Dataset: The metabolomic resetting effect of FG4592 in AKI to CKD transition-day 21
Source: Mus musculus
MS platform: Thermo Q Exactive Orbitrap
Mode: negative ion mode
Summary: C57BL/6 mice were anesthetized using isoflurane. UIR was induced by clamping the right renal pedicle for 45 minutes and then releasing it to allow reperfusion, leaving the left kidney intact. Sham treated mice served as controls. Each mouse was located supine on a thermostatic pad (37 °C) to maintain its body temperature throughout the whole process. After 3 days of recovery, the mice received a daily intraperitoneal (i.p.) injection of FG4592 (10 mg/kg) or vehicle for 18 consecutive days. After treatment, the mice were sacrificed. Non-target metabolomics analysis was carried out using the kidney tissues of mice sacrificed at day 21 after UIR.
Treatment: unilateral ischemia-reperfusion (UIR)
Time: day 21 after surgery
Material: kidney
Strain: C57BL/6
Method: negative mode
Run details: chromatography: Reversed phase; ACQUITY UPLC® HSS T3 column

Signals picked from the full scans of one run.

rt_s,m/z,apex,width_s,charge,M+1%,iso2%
442,396.008,4.9e4,4,-,-,-
442,291.182,4.7e4,8,-,-,-
442,163.050,3.9e4,19,-,-,-
443,261.044,2.3e5,7,1,12,-
443,263.023,9.9e4,4,-,-,-
443,189.112,8.0e4,5,-,-,-
443,146.965,5.1e4,24,-,-,-
444,435.130,4.5e4,3,-,-,-
444,235.953,4.3e4,22,-,-,-
444,186.113,2.5e5,5,1,9,-
444,373.187,7.0e4,9,-,-,-
444,258.135,3.5e4,5,-,-,-
445,213.963,5.2e4,7,-,-,-
445,234.915,3.5e4,5,-,-,-
445,243.077,3.6e5,5,1,21,-
445,232.918,4.0e4,5,-,-,-
445,300.136,4.0e4,7,-,-,-
446,266.140,9.5e4,5,-,-,-
446,395.125,4.1e4,4,-,-,-
446,287.024,4.1e4,4,-,-,-
447,212.002,3.1e5,6,-,-,-
447,130.050,2.6e5,27,-,-,-
447,88.039,1.8e5,133,-,-,-
447,202.054,1.2e5,3,-,-,-
447,368.106,8.7e4,3,-,-,-
447,297.098,4.5e4,5,-,-,-
447,230.012,3.8e4,5,-,-,-
447,260.151,3.6e4,5,-,-,-
448,271.924,5.1e5,5,-,-,-
448,142.050,3.3e5,18,-,-,-
448,256.931,1.7e5,4,-,-,-
448,200.994,1.5e5,5,-,-,-
448,96.997,1.1e5,4,-,-,-
448,248.899,9.6e4,4,-,-,-
448,320.924,8.8e4,4,-,-,-
448,243.905,7.5e4,4,-,-,-
448,190.086,7.0e4,15,-,-,-
448,203.128,6.6e4,9,-,-,-
448,273.922,6.2e4,5,-,-,-
448,416.000,5.9e4,4,-,-,-
448,172.990,5.8e4,5,-,-,-
448,134.022,5.1e4,3,-,-,-
448,290.893,4.7e4,7,-,-,-
448,180.033,3.9e4,5,-,-,-
448,442.016,3.5e4,4,-,-,-
449,414.003,5.1e5,4,-,-,-
449,218.049,2.7e5,5,-,-,-
449,95.000,2.7e5,4,-,-,-
449,272.054,2.1e5,4,-,-,-
449,423.992,1.8e5,4,-,-,-
449,425.989,1.2e5,4,-,-,-
449,208.934,1.1e5,46,-,-,-
449,240.043,1.1e5,5,-,-,-
449,387.203,7.5e4,5,-,-,-
449,153.867,6.8e4,6,-,-,-
449,453.889,5.8e4,4,-,-,-
449,248.093,5.3e4,4,-,-,-
449,446.083,5.2e4,5,-,-,-
449,174.022,5.0e4,5,-,-,-
449,244.997,5.0e4,17,-,-,-
449,90.984,4.9e4,4,-,-,-
449,82.953,4.9e4,6,-,-,-
449,118.925,4.6e4,9,-,-,-
449,262.025,4.6e4,5,-,-,-
449,236.060,4.4e4,5,-,-,-
449,302.107,4.3e4,7,-,-,-
449,334.025,4.1e4,4,-,-,-
449,183.102,3.8e4,17,-,-,-
449,288.896,3.4e4,6,-,-,-
450,160.076,8.3e5,6,1,9,-
450,303.992,2.9e5,5,-,-,-
450,234.077,1.6e5,12,-,-,-
450,256.065,1.1e5,5,-,-,-
450,409.141,7.2e4,4,-,-,-
450,126.904,3.8e4,7,-,-,-
451,245.093,4.1e5,5,1,15,-
451,117.018,3.2e5,84,-,-,-
451,456.283,1.7e5,5,1,24,-
451,385.187,1.1e5,4,-,-,-
451,247.947,8.8e4,5,-,-,-
451,245.949,7.9e4,5,-,-,-
451,259.028,6.0e4,9,-,-,-
451,142.068,5.4e4,5,-,-,-
452,240.124,4.3e4,11,-,-,-
452,247.155,4.1e4,11,-,-,-
452,272.908,3.7e4,3,-,-,-
452,300.019,3.4e4,4,-,-,-
452,330.204,6.3e4,3,-,-,-
453,356.099,6.8e4,3,-,-,-
454,375.131,7.0e5,3,1,17,-
454,255.089,6.6e5,3,1,13,-
454,438.127,5.4e5,3,1,22,-
454,493.068,7.0e4,3,-,-,-
454,144.914,4.5e4,66,-,-,-
454,197.048,3.7e4,5,-,-,-
454,459.093,3.6e4,2,-,-,-
455,279.018,7.9e4,5,-,-,-
455,125.034,2.2e5,28,-,-,-
456,337.039,9.0e4,4,-,-,-
456,130.050,2.2e5,3,1,9,-
